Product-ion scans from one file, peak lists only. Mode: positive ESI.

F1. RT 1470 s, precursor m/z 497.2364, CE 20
-----
65.9372 : 3%
89.0598 : 3%
133.0864 : 3%
169.1372 : 3%
176.0480 : 2%
211.0551 : 3%
211.8697 : 2%
334.1355 : 3%
445.9171 : 3%
466.5468 : 2%
497.2370 : 100%
-----

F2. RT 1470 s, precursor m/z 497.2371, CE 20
-----
80.9482 : 2%
97.8889 : 2%
106.9424 : 2%
110.9200 : 1%
131.1656 : 2%
181.0325 : 2%
193.9571 : 2%
194.8030 : 1%
372.8576 : 2%
463.8453 : 1%
497.2367 : 100%
-----

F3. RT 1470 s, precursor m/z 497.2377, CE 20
-----
53.0218 : 3%
54.9049 : 6%
62.0028 : 5%
95.0370 : 5%
151.1660 : 6%
178.2272 : 15%
358.6694 : 6%
416.0688 : 6%
434.8887 : 5%
449.1665 : 6%
471.6537 : 6%
497.2363 : 100%
-----

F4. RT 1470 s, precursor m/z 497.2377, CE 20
-----
70.9734 : 2%
146.9337 : 3%
161.8791 : 2%
176.0783 : 2%
251.2519 : 3%
283.1771 : 3%
298.8346 : 3%
323.9860 : 3%
353.9372 : 3%
369.8169 : 1%
422.4018 : 3%
441.2102 : 7%
443.9355 : 3%
490.1493 : 3%
497.2365 : 100%
-----

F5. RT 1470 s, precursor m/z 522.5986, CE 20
-----
54.0457 : 3%
80.9480 : 4%
90.9768 : 4%
107.9669 : 3%
125.9592 : 4%
155.0131 : 3%
207.1018 : 3%
232.1935 : 3%
242.9084 : 3%
247.9481 : 4%
261.3162 : 4%
264.2661 : 3%
274.2039 : 3%
301.0600 : 4%
326.1374 : 3%
363.2871 : 3%
375.0847 : 3%
378.8502 : 3%
409.4568 : 3%
474.8371 : 4%
503.1190 : 4%
522.5984 : 100%
-----

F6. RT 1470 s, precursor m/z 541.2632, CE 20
-----
87.1193 : 6%
89.0599 : 11%
139.1264 : 7%
220.1780 : 6%
262.8007 : 6%
287.8708 : 4%
289.8898 : 5%
394.4248 : 6%
508.1156 : 6%
514.0404 : 7%
541.2631 : 100%
-----

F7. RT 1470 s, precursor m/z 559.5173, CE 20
-----
83.0215 : 3%
113.0854 : 3%
133.0858 : 3%
137.0689 : 3%
177.1126 : 3%
178.2148 : 4%
194.1963 : 3%
202.0769 : 2%
262.9233 : 4%
375.4577 : 2%
432.1270 : 3%
432.4071 : 2%
509.8037 : 3%
533.1286 : 3%
559.5178 : 100%
-----

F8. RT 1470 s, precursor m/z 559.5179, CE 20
-----
56.9549 : 5%
107.0197 : 3%
142.0168 : 5%
164.0533 : 5%
340.6982 : 5%
381.2509 : 5%
531.0397 : 6%
553.5406 : 4%
559.5179 : 100%
-----

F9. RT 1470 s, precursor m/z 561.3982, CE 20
-----
57.0644 : 2%
292.1759 : 1%
307.1551 : 2%
308.0674 : 2%
320.8163 : 1%
326.8660 : 2%
349.8353 : 2%
392.0672 : 2%
398.7424 : 2%
426.4392 : 2%
470.6782 : 2%
488.5791 : 2%
522.8167 : 2%
548.1740 : 2%
561.3976 : 100%
-----

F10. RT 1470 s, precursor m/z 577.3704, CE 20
-----
89.0599 : 5%
92.0818 : 4%
100.9504 : 2%
115.0778 : 4%
121.9925 : 2%
165.9910 : 2%
193.8855 : 2%
481.1052 : 4%
577.3713 : 100%
-----

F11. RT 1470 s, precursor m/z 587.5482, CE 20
-----
51.0578 : 4%
89.0598 : 5%
178.2146 : 6%
188.9940 : 4%
267.9514 : 4%
287.3235 : 4%
343.2350 : 4%
371.1636 : 6%
418.2944 : 4%
420.2724 : 4%
587.5489 : 100%
-----

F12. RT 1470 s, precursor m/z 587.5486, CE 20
-----
56.0550 : 7%
59.0473 : 5%
89.0599 : 8%
133.0858 : 8%
204.1841 : 7%
219.1584 : 4%
262.1305 : 6%
346.7736 : 6%
369.9938 : 6%
371.1635 : 7%
542.9650 : 7%
579.4174 : 6%
583.0675 : 6%
587.5490 : 100%
-----

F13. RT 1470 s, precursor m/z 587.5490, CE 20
-----
56.9107 : 3%
101.0615 : 3%
127.8609 : 5%
148.1791 : 5%
154.8789 : 5%
175.1907 : 4%
178.2265 : 7%
224.9431 : 5%
266.9052 : 4%
294.0523 : 5%
333.2260 : 4%
347.1931 : 3%
360.7610 : 4%
445.3143 : 4%
459.9388 : 4%
512.9095 : 3%
519.0798 : 4%
587.5498 : 100%
-----

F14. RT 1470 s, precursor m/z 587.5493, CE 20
-----
70.1027 : 7%
71.0477 : 7%
89.0600 : 5%
178.2263 : 25%
178.7947 : 5%
204.1644 : 6%
215.2232 : 6%
225.1350 : 4%
302.2717 : 6%
395.9571 : 7%
410.1679 : 6%
423.2480 : 7%
451.9244 : 4%
456.1664 : 6%
484.8652 : 8%
587.5484 : 100%
-----

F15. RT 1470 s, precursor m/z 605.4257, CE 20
-----
89.0597 : 4%
196.8612 : 2%
237.9008 : 3%
570.0977 : 4%
605.4240 : 100%
-----

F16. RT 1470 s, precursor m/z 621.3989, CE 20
-----
68.0170 : 5%
89.0600 : 8%
90.9203 : 3%
133.0863 : 8%
177.1122 : 7%
188.7761 : 4%
202.8869 : 5%
235.0934 : 3%
257.9924 : 5%
370.6567 : 5%
514.1523 : 5%
527.4752 : 6%
587.8802 : 5%
606.7992 : 4%
621.3976 : 100%
-----

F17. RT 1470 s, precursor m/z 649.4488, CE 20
-----
75.0471 : 3%
79.9206 : 5%
82.9407 : 3%
84.9708 : 4%
89.0597 : 5%
133.0860 : 5%
177.1114 : 6%
195.9606 : 4%
215.8381 : 5%
228.7658 : 3%
235.9312 : 5%
261.9550 : 4%
291.8116 : 5%
299.7034 : 4%
320.9981 : 3%
364.9099 : 5%
374.0497 : 5%
444.7820 : 5%
480.0910 : 5%
566.6968 : 5%
615.7497 : 5%
649.4501 : 100%
-----

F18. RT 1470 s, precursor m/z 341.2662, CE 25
-----
75.0260 : 2%
80.9479 : 2%
90.9766 : 1%
93.0366 : 2%
105.9515 : 1%
109.1010 : 1%
110.9205 : 1%
132.9869 : 2%
155.9126 : 1%
173.0784 : 3%
178.2295 : 1%
208.9147 : 1%
212.1696 : 1%
228.9980 : 5%
250.7792 : 1%
271.9304 : 2%
273.9463 : 2%
299.9252 : 3%
299.9427 : 1%
300.9076 : 2%
318.9208 : 1%
341.2663 : 100%
-----

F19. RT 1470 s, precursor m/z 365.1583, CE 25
-----
80.9481 : 5%
88.0958 : 1%
90.9768 : 4%
104.1042 : 1%
129.8860 : 2%
133.8507 : 1%
137.9597 : 2%
178.2263 : 7%
203.0530 : 2%
206.8896 : 2%
322.7016 : 2%
332.8149 : 2%
339.7816 : 2%
341.8033 : 3%
365.1583 : 100%
-----

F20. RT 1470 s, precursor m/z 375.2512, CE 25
-----
80.9481 : 6%
90.9771 : 14%
96.9007 : 2%
131.9266 : 2%
158.9645 : 4%
159.1008 : 2%
178.2267 : 9%
184.8894 : 3%
184.9787 : 2%
219.8473 : 3%
228.2384 : 3%
238.9078 : 4%
375.2516 : 100%
-----

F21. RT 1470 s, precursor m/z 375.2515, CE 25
-----
76.9778 : 2%
78.0476 : 1%
80.9480 : 5%
82.9450 : 2%
90.9771 : 12%
91.9319 : 2%
136.0480 : 2%
158.9646 : 2%
169.0880 : 1%
181.1627 : 2%
201.8931 : 2%
218.1032 : 2%
238.9078 : 2%
238.9707 : 2%
306.8936 : 3%
367.3553 : 2%
370.2059 : 2%
371.2867 : 2%
375.2514 : 100%
-----

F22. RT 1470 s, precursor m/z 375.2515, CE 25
-----
80.9480 : 3%
90.9770 : 15%
144.9775 : 2%
166.9796 : 1%
171.8102 : 2%
184.8891 : 2%
214.9180 : 2%
231.2136 : 2%
238.9075 : 2%
246.0247 : 2%
248.8727 : 1%
267.1449 : 2%
316.7552 : 2%
375.2512 : 100%
-----

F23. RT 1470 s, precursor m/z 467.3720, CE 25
-----
66.0887 : 1%
80.9480 : 1%
90.9770 : 1%
124.8624 : 1%
224.9093 : 1%
246.9863 : 1%
265.7155 : 1%
269.9100 : 1%
295.7917 : 1%
313.1052 : 1%
326.8725 : 1%
339.2065 : 1%
342.7709 : 1%
348.1700 : 1%
372.4024 : 1%
439.8439 : 4%
454.0726 : 1%
467.3714 : 100%
-----

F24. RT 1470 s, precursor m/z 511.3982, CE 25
-----
60.9941 : 1%
69.0957 : 1%
80.9480 : 2%
90.9768 : 3%
120.9348 : 1%
142.1697 : 1%
158.9639 : 2%
168.0123 : 1%
178.2284 : 3%
215.9769 : 1%
220.9350 : 1%
252.7362 : 1%
308.0744 : 1%
312.7846 : 1%
335.3551 : 1%
382.2902 : 1%
425.2426 : 1%
490.5167 : 1%
492.8045 : 1%
511.3978 : 100%
-----

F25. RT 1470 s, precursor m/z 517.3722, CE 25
-----
80.9479 : 3%
89.0599 : 3%
107.9674 : 2%
173.0784 : 5%
184.8886 : 3%
195.7850 : 2%
228.9980 : 15%
230.9941 : 5%
247.2121 : 3%
380.9211 : 3%
390.8976 : 7%
426.3474 : 2%
517.3716 : 100%
-----

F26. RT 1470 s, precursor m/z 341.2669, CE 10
-----
73.9537 : 1%
107.9665 : 1%
173.0785 : 1%
212.9796 : 1%
228.9979 : 2%
272.9809 : 1%
295.9319 : 1%
299.9257 : 3%
301.0757 : 1%
323.2774 : 1%
341.2662 : 100%
-----

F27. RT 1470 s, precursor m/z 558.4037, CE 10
-----
133.0860 : 2%
186.8530 : 2%
342.7715 : 2%
450.2754 : 7%
450.7775 : 3%
458.7879 : 100%
459.2897 : 32%
549.8875 : 3%
558.4026 : 94%
-----

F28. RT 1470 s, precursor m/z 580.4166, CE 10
-----
52.9415 : 3%
61.0721 : 2%
62.0048 : 2%
90.0554 : 2%
133.0859 : 3%
173.0781 : 4%
226.1286 : 3%
318.2050 : 2%
327.2136 : 2%
333.9990 : 3%
369.7150 : 2%
448.9258 : 3%
460.9893 : 3%
472.2882 : 4%
480.8006 : 74%
481.3023 : 27%
483.8715 : 3%
488.7533 : 3%
489.3789 : 3%
553.4683 : 3%
580.4159 : 100%
-----

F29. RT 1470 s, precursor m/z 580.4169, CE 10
-----
61.0174 : 2%
65.0393 : 2%
109.8849 : 2%
128.1001 : 2%
173.0782 : 4%
221.1376 : 3%
222.8167 : 2%
258.3103 : 2%
277.0802 : 2%
312.8577 : 2%
315.8919 : 2%
423.4077 : 2%
425.2202 : 2%
443.9146 : 3%
454.8869 : 2%
472.2877 : 7%
472.7896 : 4%
480.8014 : 79%
481.3020 : 23%
517.4566 : 2%
530.9144 : 3%
580.4160 : 100%
-----

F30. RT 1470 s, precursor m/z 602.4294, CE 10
-----
76.8744 : 2%
104.8991 : 2%
106.0040 : 2%
146.9703 : 2%
173.0785 : 5%
177.1106 : 2%
282.7408 : 2%
300.9561 : 1%
313.7748 : 2%
352.8322 : 2%
403.3232 : 2%
499.6115 : 3%
502.8141 : 52%
503.3160 : 23%
583.9435 : 2%
590.9186 : 3%
602.4289 : 100%
-----

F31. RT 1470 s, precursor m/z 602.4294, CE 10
-----
133.0856 : 4%
148.1917 : 3%
173.0779 : 8%
174.9414 : 2%
177.1119 : 5%
194.8303 : 3%
257.2469 : 3%
332.8446 : 2%
335.2579 : 3%
392.9115 : 3%
457.7850 : 3%
478.2917 : 3%
494.3004 : 5%
494.8014 : 5%
502.8141 : 67%
503.3156 : 34%
503.8172 : 10%
533.7039 : 2%
602.4287 : 100%
-----

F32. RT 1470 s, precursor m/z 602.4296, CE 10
-----
97.1215 : 3%
102.8592 : 3%
133.0860 : 3%
173.0782 : 8%
195.8457 : 3%
200.1418 : 3%
241.0193 : 3%
320.7903 : 2%
396.1610 : 3%
405.1812 : 3%
408.2640 : 3%
478.2972 : 3%
494.2993 : 6%
494.8037 : 3%
502.8140 : 52%
503.3172 : 31%
543.8319 : 3%
560.8069 : 3%
590.5607 : 3%
602.4286 : 100%
-----

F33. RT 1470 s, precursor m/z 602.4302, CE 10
-----
65.0111 : 2%
79.0465 : 2%
85.9493 : 2%
86.9094 : 2%
135.0585 : 2%
173.0779 : 4%
178.9595 : 2%
243.1501 : 3%
290.2160 : 2%
306.6683 : 2%
307.3717 : 2%
337.3559 : 2%
344.9262 : 2%
346.8011 : 2%
382.0907 : 2%
456.6539 : 2%
494.3006 : 2%
502.8142 : 54%
503.3158 : 16%
558.4542 : 2%
594.4199 : 2%
602.4287 : 100%
-----

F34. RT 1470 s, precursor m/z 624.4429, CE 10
-----
79.0317 : 2%
155.8248 : 4%
159.8392 : 3%
173.0782 : 5%
192.9735 : 3%
257.9449 : 4%
278.2285 : 4%
279.1640 : 4%
300.8898 : 4%
310.8586 : 3%
366.9750 : 3%
378.9006 : 4%
396.1299 : 4%
432.6985 : 4%
524.0109 : 4%
524.8267 : 43%
525.3298 : 17%
584.1588 : 4%
622.2473 : 4%
624.4413 : 100%
-----

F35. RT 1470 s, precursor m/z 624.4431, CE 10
-----
68.0245 : 3%
122.8846 : 3%
173.0783 : 7%
193.0475 : 5%
221.1389 : 6%
273.2844 : 4%
301.3711 : 5%
335.3252 : 4%
397.2911 : 4%
408.0249 : 5%
423.4888 : 5%
435.1473 : 3%
445.1473 : 5%
510.2601 : 4%
524.8266 : 51%
525.3286 : 34%
525.8307 : 6%
597.9568 : 5%
599.5870 : 5%
624.4415 : 100%
-----

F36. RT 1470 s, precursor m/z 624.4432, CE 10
-----
173.0783 : 3%
178.2280 : 9%
202.1270 : 3%
228.2830 : 3%
320.8467 : 3%
380.8064 : 3%
399.4681 : 2%
469.9736 : 3%
524.8271 : 49%
525.3293 : 21%
545.6866 : 3%
573.7607 : 2%
615.9323 : 3%
624.4415 : 100%
-----

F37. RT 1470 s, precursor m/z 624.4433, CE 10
-----
58.9579 : 3%
89.9008 : 3%
133.0854 : 3%
173.0785 : 3%
199.0331 : 2%
219.0454 : 3%
291.9243 : 3%
343.1404 : 3%
367.3485 : 3%
399.8571 : 3%
444.6688 : 3%
457.2462 : 2%
475.3553 : 3%
524.8271 : 44%
525.3292 : 18%
550.7913 : 3%
554.5057 : 3%
624.4423 : 100%
-----

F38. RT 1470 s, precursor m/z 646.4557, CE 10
-----
78.9616 : 3%
173.0782 : 6%
177.0082 : 5%
224.1972 : 5%
230.8508 : 6%
237.1329 : 6%
333.8214 : 3%
423.5048 : 5%
537.1057 : 3%
546.8400 : 29%
547.3426 : 15%
575.3658 : 5%
646.4543 : 100%
-----

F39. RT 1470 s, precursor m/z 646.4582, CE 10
-----
52.0617 : 3%
64.0253 : 4%
68.9572 : 5%
96.9722 : 3%
102.0415 : 3%
124.8498 : 5%
138.9595 : 5%
173.0784 : 10%
178.0289 : 6%
205.8615 : 3%
246.9067 : 3%
280.0254 : 6%
295.0334 : 5%
347.0401 : 5%
404.4981 : 5%
442.8717 : 5%
459.2925 : 5%
546.8414 : 34%
547.3415 : 13%
550.2709 : 5%
591.8822 : 4%
646.4542 : 100%
-----

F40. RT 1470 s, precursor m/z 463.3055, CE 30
-----
80.9479 : 12%
90.9767 : 8%
138.1000 : 4%
140.0576 : 4%
184.8891 : 6%
200.8629 : 4%
203.8763 : 2%
232.8905 : 8%
246.8573 : 4%
250.9012 : 9%
251.8990 : 5%
268.9124 : 9%
269.9102 : 8%
273.9191 : 4%
280.0634 : 4%
296.3569 : 4%
311.6879 : 3%
325.3860 : 4%
445.9586 : 4%
463.3034 : 100%
-----

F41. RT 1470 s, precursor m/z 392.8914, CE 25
-----
80.9479 : 10%
82.9449 : 12%
89.0598 : 15%
90.9767 : 26%
107.9670 : 10%
162.0718 : 8%
173.0782 : 36%
184.8891 : 100%
185.8892 : 15%
217.0852 : 15%
228.9985 : 23%
230.9939 : 10%
233.2450 : 8%
243.1017 : 44%
268.0013 : 18%
277.0670 : 8%
279.0129 : 15%
331.1536 : 8%
375.1806 : 13%
-----

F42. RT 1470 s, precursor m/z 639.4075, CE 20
-----
184.0725 : 1%
639.4074 : 100%
-----

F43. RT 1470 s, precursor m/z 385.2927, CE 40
-----
59.0016 : 4%
63.0589 : 2%
80.9479 : 7%
82.9453 : 3%
90.9766 : 8%
92.0828 : 4%
143.9470 : 4%
154.0099 : 4%
178.2282 : 7%
184.8891 : 28%
228.9987 : 4%
230.9936 : 5%
250.0325 : 2%
270.9615 : 4%
280.2470 : 4%
301.0952 : 3%
333.9213 : 4%
375.8596 : 4%
385.2923 : 100%
-----

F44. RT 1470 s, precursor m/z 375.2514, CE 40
-----
62.8974 : 5%
72.0580 : 3%
80.9480 : 19%
82.9449 : 9%
84.9601 : 6%
90.9770 : 38%
104.0146 : 6%
115.9641 : 9%
122.9154 : 7%
142.0689 : 6%
165.1913 : 7%
168.1708 : 7%
184.8891 : 7%
186.9220 : 7%
222.8509 : 6%
223.9727 : 6%
249.1100 : 11%
260.9151 : 7%
352.8589 : 6%
375.2515 : 100%
-----

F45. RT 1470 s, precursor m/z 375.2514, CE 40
-----
59.9050 : 5%
70.0583 : 3%
80.9478 : 11%
84.9598 : 11%
88.8797 : 3%
90.9769 : 33%
99.9099 : 6%
107.9667 : 5%
115.9644 : 4%
142.0122 : 5%
162.8710 : 5%
182.8310 : 5%
185.8374 : 5%
206.9294 : 10%
214.9181 : 11%
232.9285 : 14%
248.8011 : 5%
249.7764 : 5%
296.8327 : 5%
305.8141 : 5%
336.3843 : 5%
375.2513 : 100%
-----

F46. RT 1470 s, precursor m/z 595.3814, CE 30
-----
164.9196 : 1%
184.0725 : 1%
595.3813 : 100%
-----

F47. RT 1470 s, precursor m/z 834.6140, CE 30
-----
87.0395 : 14%
89.0551 : 100%
131.0659 : 3%
133.0816 : 55%
177.1080 : 9%
-----

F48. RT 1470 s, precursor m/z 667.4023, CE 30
-----
89.0562 : 2%
121.0615 : 2%
133.0827 : 1%
667.4022 : 100%
-----

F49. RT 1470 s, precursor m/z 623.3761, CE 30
-----
89.0564 : 2%
121.0617 : 2%
133.0828 : 1%
165.0881 : 1%
623.3761 : 100%
-----

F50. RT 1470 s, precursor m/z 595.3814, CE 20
-----
184.0726 : 1%
595.3812 : 100%
-----

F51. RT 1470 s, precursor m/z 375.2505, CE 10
-----
375.1992 : 1%
375.2505 : 100%
-----

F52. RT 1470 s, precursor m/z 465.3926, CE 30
-----
56.0333 : 3%
62.9671 : 4%
80.9480 : 6%
151.1331 : 3%
151.1578 : 4%
184.8398 : 3%
232.8907 : 4%
232.9284 : 8%
233.8885 : 11%
234.8864 : 4%
245.9785 : 4%
250.9011 : 13%
251.8992 : 36%
252.8973 : 8%
258.0544 : 3%
269.9099 : 14%
270.9078 : 4%
274.9142 : 4%
287.1305 : 2%
327.8743 : 3%
405.3810 : 4%
465.3925 : 100%
-----

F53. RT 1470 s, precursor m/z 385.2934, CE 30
-----
80.9478 : 2%
86.8779 : 1%
90.9765 : 3%
117.0428 : 1%
137.8745 : 1%
154.8782 : 1%
166.0128 : 1%
184.7909 : 1%
184.8889 : 10%
200.8627 : 1%
216.7830 : 1%
228.9977 : 1%
242.8477 : 3%
283.8660 : 1%
288.7473 : 1%
297.9462 : 2%
315.8498 : 1%
323.7123 : 1%
385.2924 : 100%
-----

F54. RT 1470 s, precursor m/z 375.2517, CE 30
-----
80.9481 : 3%
82.9450 : 2%
89.0597 : 1%
90.9770 : 14%
107.9670 : 2%
178.2274 : 7%
194.2076 : 2%
206.9293 : 2%
214.9181 : 4%
232.9283 : 4%
242.2390 : 2%
313.8451 : 3%
347.2436 : 2%
351.8237 : 2%
375.2511 : 100%
-----

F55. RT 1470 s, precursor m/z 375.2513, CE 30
-----
72.9468 : 2%
80.9478 : 4%
86.0862 : 2%
90.9770 : 17%
96.9688 : 2%
98.0406 : 2%
107.9668 : 3%
129.1386 : 2%
188.9184 : 4%
206.9292 : 2%
209.8329 : 2%
213.8256 : 3%
214.9179 : 7%
220.9064 : 3%
232.9285 : 10%
249.1100 : 3%
250.9386 : 3%
295.8356 : 3%
298.3713 : 2%
322.7764 : 3%
325.0060 : 2%
375.2513 : 100%
-----

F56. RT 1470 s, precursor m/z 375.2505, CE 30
-----
90.9760 : 1%
249.1095 : 3%
375.2505 : 100%
-----

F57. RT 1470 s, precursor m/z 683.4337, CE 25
-----
89.0583 : 1%
355.0689 : 1%
359.0274 : 1%
429.0878 : 1%
683.4336 : 100%
-----

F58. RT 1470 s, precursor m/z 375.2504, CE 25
-----
249.1093 : 1%
375.2504 : 100%
-----

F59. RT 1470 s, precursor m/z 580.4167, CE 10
-----
173.0782 : 2%
472.2873 : 6%
480.8010 : 78%
481.3026 : 30%
580.4159 : 100%
-----

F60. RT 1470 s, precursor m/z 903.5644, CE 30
-----
89.0546 : 1%
286.9863 : 6%
341.3013 : 1%
903.5641 : 100%
-----

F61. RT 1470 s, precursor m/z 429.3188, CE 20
-----
359.0285 : 1%
429.3188 : 100%
-----

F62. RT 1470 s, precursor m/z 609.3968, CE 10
-----
609.3974 : 100%
-----

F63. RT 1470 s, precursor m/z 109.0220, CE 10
-----
68.0497 : 2%
70.9419 : 7%
71.9403 : 4%
72.9372 : 3%
74.9977 : 13%
77.0011 : 9%
77.9987 : 5%
84.0028 : 4%
86.0062 : 100%
87.0039 : 60%
88.9522 : 5%
90.9474 : 2%
95.0114 : 13%
96.0090 : 8%
98.0132 : 12%
106.9624 : 3%
109.0219 : 5%
-----

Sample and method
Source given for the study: Homo sapiens
Project: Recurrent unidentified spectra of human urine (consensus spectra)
